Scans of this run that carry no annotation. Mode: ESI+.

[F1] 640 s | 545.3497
ProductMz | Relative intensity
--- | ---
208.006 | 0.081
211.946 | 0.046
332.343 | 0.044
341.146 | 0.048
357.245 | 0.052
397.261 | 0.044
405.278 | 0.050
417.474 | 0.044
424.869 | 0.102
442.500 | 0.042
447.211 | 0.055
469.243 | 0.042
485.131 | 0.189
486.144 | 0.083
486.777 | 0.056
487.588 | 0.040
500.550 | 0.062
501.699 | 0.120
503.098 | 0.070
504.490 | 0.055
524.308 | 0.051
526.436 | 0.131
527.421 | 1.000
528.170 | 0.235
536.936 | 0.049

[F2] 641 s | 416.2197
ProductMz | Relative intensity
--- | ---
172.134 | 0.070
228.128 | 0.047
238.875 | 0.111
255.088 | 0.110
278.020 | 0.070
295.268 | 0.142
297.327 | 0.126
301.297 | 0.050
317.965 | 0.089
326.192 | 0.130
329.049 | 0.052
331.071 | 0.131
340.015 | 0.236
342.241 | 0.109
345.146 | 0.053
347.102 | 0.068
349.977 | 0.055
353.060 | 0.070
353.742 | 0.066
354.409 | 0.054
356.227 | 0.323
358.213 | 0.140
359.278 | 0.069
360.288 | 0.068
360.979 | 0.058
369.943 | 0.125
371.257 | 0.336
372.259 | 0.247
373.039 | 0.100
375.223 | 0.322
384.241 | 0.104
385.862 | 0.070
397.691 | 0.804
398.410 | 0.322
399.122 | 1.000
400.951 | 0.061

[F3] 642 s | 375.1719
ProductMz | Relative intensity
--- | ---
263.046 | 0.462
319.109 | 1.000
375.171 | 0.561

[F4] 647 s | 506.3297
ProductMz | Relative intensity
--- | ---
90.933 | 0.047
108.044 | 0.114
108.986 | 0.050
119.834 | 0.043
174.223 | 0.050
175.117 | 0.044
191.065 | 0.057
192.856 | 0.051
285.861 | 0.063
299.750 | 0.053
320.113 | 0.070
321.114 | 0.063
375.169 | 0.150
376.175 | 0.565
377.177 | 1.000
432.237 | 0.103
433.241 | 0.507
438.285 | 0.047
489.297 | 0.114

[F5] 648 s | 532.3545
ProductMz | Relative intensity
--- | ---
319.109 | 0.055
375.172 | 1.000
431.234 | 0.697
487.296 | 0.215

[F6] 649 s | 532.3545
ProductMz | Relative intensity
--- | ---
431.246 | 0.226
487.264 | 1.000

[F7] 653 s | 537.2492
ProductMz | Relative intensity
--- | ---
147.080 | 0.199
149.045 | 0.208
150.041 | 0.042
167.053 | 0.056
181.025 | 0.068
221.084 | 0.048
281.050 | 0.171
282.051 | 0.211
283.049 | 0.047
299.061 | 0.247
300.061 | 0.264
345.979 | 0.041
369.182 | 1.000
375.156 | 0.089
403.145 | 0.094
415.043 | 0.054
416.038 | 0.148
447.169 | 0.165
479.197 | 0.079
523.933 | 0.040

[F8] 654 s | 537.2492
ProductMz | Relative intensity
--- | ---
281.955 | 0.060
313.278 | 0.271
403.187 | 0.411
479.150 | 1.000
491.242 | 0.046
503.944 | 0.126
519.176 | 0.117
520.206 | 0.465
528.323 | 0.064

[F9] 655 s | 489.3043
ProductMz | Relative intensity
--- | ---
319.108 | 0.049
320.112 | 0.146
321.115 | 0.131
375.171 | 0.099
376.175 | 0.620
377.177 | 1.000
432.235 | 0.047
433.240 | 0.165

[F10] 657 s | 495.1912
ProductMz | Relative intensity
--- | ---
369.121 | 0.140
439.107 | 1.000
440.180 | 0.079

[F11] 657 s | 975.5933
ProductMz | Relative intensity
--- | ---
319.109 | 0.106
320.110 | 0.105
375.171 | 0.987
376.174 | 1.000
377.178 | 0.299
431.233 | 0.289
432.237 | 0.376
433.240 | 0.177
488.294 | 0.040

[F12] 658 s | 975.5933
ProductMz | Relative intensity
--- | ---
263.011 | 0.042
319.067 | 0.064
320.107 | 0.068
375.170 | 0.430
376.097 | 0.652
377.091 | 0.166
431.193 | 0.388
432.226 | 0.444
433.283 | 0.233
487.251 | 0.487
488.293 | 1.000
489.284 | 0.604
957.434 | 0.048

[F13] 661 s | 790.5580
ProductMz | Relative intensity
--- | ---
510.397 | 0.051
605.602 | 1.000
692.551 | 0.059
730.336 | 0.049
747.511 | 0.050
772.768 | 0.138
773.583 | 0.188

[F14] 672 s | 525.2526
ProductMz | Relative intensity
--- | ---
147.117 | 0.070
239.046 | 0.058
337.023 | 0.508
413.055 | 0.344
469.117 | 0.617
525.251 | 1.000

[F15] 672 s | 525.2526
ProductMz | Relative intensity
--- | ---
469.139 | 1.000
470.442 | 0.054

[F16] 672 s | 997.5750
ProductMz | Relative intensity
--- | ---
375.155 | 0.052
509.277 | 0.591
510.281 | 1.000
511.283 | 0.462
531.252 | 0.040
941.497 | 0.044
959.510 | 0.044

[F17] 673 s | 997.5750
ProductMz | Relative intensity
--- | ---
509.283 | 0.450
510.302 | 1.000
511.306 | 0.671
940.623 | 0.184
941.567 | 0.218
979.642 | 0.057
997.570 | 0.221

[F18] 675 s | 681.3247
ProductMz | Relative intensity
--- | ---
195.063 | 0.868
379.403 | 0.134
396.770 | 0.290
531.259 | 0.056
532.322 | 0.079
534.178 | 0.132
551.724 | 0.159
572.068 | 0.048
583.017 | 0.167
586.168 | 0.100
591.283 | 0.110
593.512 | 0.210
594.449 | 0.235
607.190 | 0.180
610.510 | 0.227
619.436 | 0.199
620.468 | 0.184
621.106 | 0.369
625.463 | 0.200
645.931 | 0.198
651.274 | 0.324
652.268 | 0.064
663.067 | 1.000
664.321 | 0.165
665.248 | 0.496
672.216 | 0.199
677.828 | 0.144

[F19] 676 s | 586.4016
ProductMz | Relative intensity
--- | ---
487.301 | 0.253
525.318 | 0.380
526.234 | 1.000
527.320 | 0.124
530.277 | 0.113
545.210 | 0.663
563.286 | 0.050
568.357 | 0.083
569.339 | 0.422

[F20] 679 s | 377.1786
ProductMz | Relative intensity
--- | ---
263.046 | 0.145
264.050 | 0.480
265.052 | 0.643
320.112 | 0.354
321.115 | 1.000
377.178 | 0.388

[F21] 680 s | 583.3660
ProductMz | Relative intensity
--- | ---
97.076 | 0.351
111.012 | 0.043
113.060 | 0.042
169.009 | 0.046
288.112 | 0.046
321.305 | 0.055
333.348 | 0.046
375.154 | 0.059
431.216 | 0.050
510.141 | 0.048
525.245 | 0.383
527.117 | 0.053
538.598 | 0.045
543.254 | 1.000
561.266 | 0.190
563.177 | 0.051

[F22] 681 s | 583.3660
ProductMz | Relative intensity
--- | ---
251.120 | 0.042
341.299 | 0.062
402.169 | 0.049
438.653 | 0.051
441.224 | 0.054
445.498 | 0.060
453.307 | 0.081
475.022 | 0.053
495.344 | 0.043
523.301 | 0.075
525.225 | 1.000
527.294 | 0.183
528.303 | 0.082
537.228 | 0.050
542.384 | 0.075
544.999 | 0.042
547.368 | 0.062
548.294 | 0.071
549.280 | 0.134
551.155 | 0.058
565.338 | 0.391
566.418 | 0.055
567.038 | 0.049

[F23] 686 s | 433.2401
ProductMz | Relative intensity
--- | ---
98.984 | 1.000
208.953 | 0.225
210.950 | 0.312
320.919 | 0.053
322.915 | 0.043
376.175 | 0.044
377.178 | 0.147

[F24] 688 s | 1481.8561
ProductMz | Relative intensity
--- | ---
604.607 | 0.049
939.703 | 0.052
995.608 | 1.000
996.531 | 0.066
997.601 | 0.044
1248.565 | 0.043
1364.454 | 0.045
1425.927 | 0.257
1445.811 | 0.046
1463.803 | 0.123

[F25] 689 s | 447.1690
ProductMz | Relative intensity
--- | ---
217.062 | 0.195
246.852 | 0.070
297.118 | 0.364
334.073 | 0.087
335.292 | 0.053
369.208 | 0.329
390.795 | 1.000
403.861 | 0.189
430.299 | 0.279
433.069 | 0.134

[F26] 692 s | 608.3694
ProductMz | Relative intensity
--- | ---
267.110 | 0.105
493.322 | 0.047
497.353 | 0.066
507.215 | 0.097
521.524 | 0.044
528.360 | 0.139
529.720 | 0.064
534.955 | 0.078
545.295 | 0.167
546.350 | 0.065
548.280 | 0.531
549.256 | 0.891
550.256 | 0.237
551.249 | 0.881
552.230 | 0.093
553.157 | 1.000
553.935 | 0.061
563.333 | 0.055
564.296 | 0.123
565.052 | 0.096
566.410 | 0.041
567.911 | 0.046
570.299 | 0.103
572.380 | 0.069
590.363 | 0.046
591.361 | 0.378
592.094 | 0.141
593.101 | 0.113
594.409 | 0.104

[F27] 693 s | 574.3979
ProductMz | Relative intensity
--- | ---
343.323 | 0.092
431.238 | 0.142
457.340 | 0.074
464.497 | 0.074
487.351 | 1.000
488.218 | 0.088
513.715 | 0.043
517.420 | 0.047
518.315 | 0.076
524.086 | 0.100
530.421 | 0.147
532.488 | 0.044
544.396 | 0.044
556.325 | 0.187
557.384 | 0.562
562.396 | 0.040
565.826 | 0.113

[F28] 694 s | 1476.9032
ProductMz | Relative intensity
--- | ---
531.512 | 0.310
870.210 | 0.216
875.675 | 0.284
971.570 | 0.276
975.062 | 0.297
991.620 | 0.487
992.470 | 0.314
993.604 | 0.311
995.226 | 0.251
1087.056 | 0.237
1152.346 | 0.235
1214.189 | 0.269
1247.690 | 0.336
1248.667 | 0.180
1388.606 | 0.585
1394.670 | 0.167
1409.667 | 0.246
1412.918 | 0.471
1416.776 | 0.133
1418.791 | 0.140
1420.486 | 0.386
1426.843 | 0.294
1427.588 | 0.412
1431.427 | 0.184
1434.498 | 0.600
1435.423 | 0.514
1440.846 | 0.281
1442.947 | 0.381
1446.544 | 0.142
1453.679 | 0.117
1455.671 | 0.262
1458.839 | 0.341
1460.606 | 0.598
1461.584 | 1.000
1465.565 | 0.207
1470.072 | 0.619

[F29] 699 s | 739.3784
ProductMz | Relative intensity
--- | ---
455.130 | 0.319
457.406 | 0.367
469.421 | 0.128
477.293 | 0.300
482.104 | 0.175
487.202 | 0.291
495.351 | 0.151
507.302 | 0.494
515.130 | 0.111
531.298 | 0.559
543.375 | 0.186
549.341 | 0.174
550.429 | 0.298
586.338 | 0.222
609.390 | 0.624
631.259 | 0.249
635.293 | 0.163
641.568 | 0.729
645.736 | 0.648
649.281 | 0.120
653.153 | 0.143
664.271 | 0.201
677.869 | 0.287
679.211 | 0.423
681.963 | 0.285
683.048 | 1.000
695.226 | 0.756
696.510 | 0.123
697.872 | 0.176
703.047 | 0.156
705.429 | 0.199
721.375 | 0.643
722.330 | 0.998
723.438 | 0.221
724.598 | 0.198
733.812 | 0.123

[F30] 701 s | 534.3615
ProductMz | Relative intensity
--- | ---
375.169 | 0.180
376.175 | 0.676
377.177 | 0.915
431.232 | 0.056
432.237 | 0.448
433.240 | 1.000
474.872 | 0.056
488.301 | 0.062
489.302 | 0.454
534.361 | 0.102

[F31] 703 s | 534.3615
ProductMz | Relative intensity
--- | ---
432.246 | 0.090
433.259 | 0.147
488.332 | 0.155
489.340 | 1.000

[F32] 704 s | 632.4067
ProductMz | Relative intensity
--- | ---
171.121 | 0.042
390.402 | 0.050
508.467 | 0.089
531.186 | 0.040
532.319 | 0.051
543.332 | 0.052
545.501 | 0.068
546.354 | 0.045
550.355 | 0.119
558.265 | 0.074
560.307 | 0.070
572.227 | 0.859
573.134 | 0.086
576.109 | 0.075
586.336 | 0.047
591.397 | 0.044
604.267 | 0.059
614.191 | 1.000
615.287 | 0.162
617.214 | 0.046

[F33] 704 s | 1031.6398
ProductMz | Relative intensity
--- | ---
335.116 | 0.041
375.151 | 0.051
509.739 | 0.041
521.170 | 0.048
529.174 | 0.044
531.264 | 0.089
545.215 | 0.047
563.217 | 0.043
863.318 | 0.147
919.377 | 0.460
920.372 | 0.184
975.441 | 1.000
976.440 | 0.492

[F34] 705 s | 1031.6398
ProductMz | Relative intensity
--- | ---
919.514 | 0.066
973.670 | 0.046
974.476 | 0.552
975.466 | 1.000
976.563 | 0.430
1013.454 | 0.104
1014.453 | 0.055

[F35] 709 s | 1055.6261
ProductMz | Relative intensity
--- | ---
531.293 | 0.046
547.303 | 0.693
547.987 | 0.066
599.410 | 0.044
697.283 | 0.063
742.561 | 0.050
757.426 | 0.043
786.344 | 0.043
835.503 | 0.206
952.156 | 0.068
954.427 | 0.047
970.702 | 0.116
995.704 | 1.000
996.746 | 0.203
998.744 | 0.043
999.585 | 0.482
1012.010 | 0.048
1025.215 | 0.093
1025.891 | 0.107
1037.732 | 0.184
1038.570 | 0.072
1041.508 | 0.108
1044.748 | 0.082
1050.847 | 0.043

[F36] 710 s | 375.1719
ProductMz | Relative intensity
--- | ---
263.046 | 0.474
319.109 | 1.000
375.171 | 0.562

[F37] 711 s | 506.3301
ProductMz | Relative intensity
--- | ---
319.102 | 0.046
320.113 | 0.055
321.115 | 0.077
375.162 | 0.164
376.175 | 0.605
377.177 | 1.000
432.237 | 0.152
433.240 | 0.522
489.303 | 0.095

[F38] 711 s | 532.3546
ProductMz | Relative intensity
--- | ---
319.105 | 0.040
375.171 | 0.486
376.175 | 1.000
431.233 | 0.207
432.237 | 0.839
488.299 | 0.261

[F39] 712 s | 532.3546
ProductMz | Relative intensity
--- | ---
431.257 | 0.055
432.270 | 0.202
487.390 | 0.137
488.347 | 1.000

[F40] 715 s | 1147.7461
ProductMz | Relative intensity
--- | ---
531.428 | 0.118
613.390 | 0.050
616.302 | 0.269
617.493 | 0.097
661.521 | 0.118
687.457 | 0.169
905.015 | 0.290
909.550 | 0.168
1025.488 | 0.179
1027.708 | 0.158
1032.064 | 0.118
1049.633 | 0.180
1059.548 | 0.054
1062.633 | 0.265
1085.558 | 0.056
1089.553 | 0.141
1091.809 | 0.170
1097.738 | 0.246
1098.786 | 0.103
1100.877 | 0.216
1101.960 | 0.080
1105.734 | 0.148
1111.681 | 0.132
1113.301 | 0.083
1114.971 | 0.111
1116.394 | 0.067
1117.250 | 0.299
1119.710 | 0.217
1129.165 | 0.549
1130.513 | 1.000
1142.853 | 0.100

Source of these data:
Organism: Homo sapiens
Acquired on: LTQ Orbitrap Velos
Material: cultured lung cells, lipid extract
Time: 7 h
Treatment: pandemic H1N1 influenza virus (Cal04)
Strain: Calu-3
Method: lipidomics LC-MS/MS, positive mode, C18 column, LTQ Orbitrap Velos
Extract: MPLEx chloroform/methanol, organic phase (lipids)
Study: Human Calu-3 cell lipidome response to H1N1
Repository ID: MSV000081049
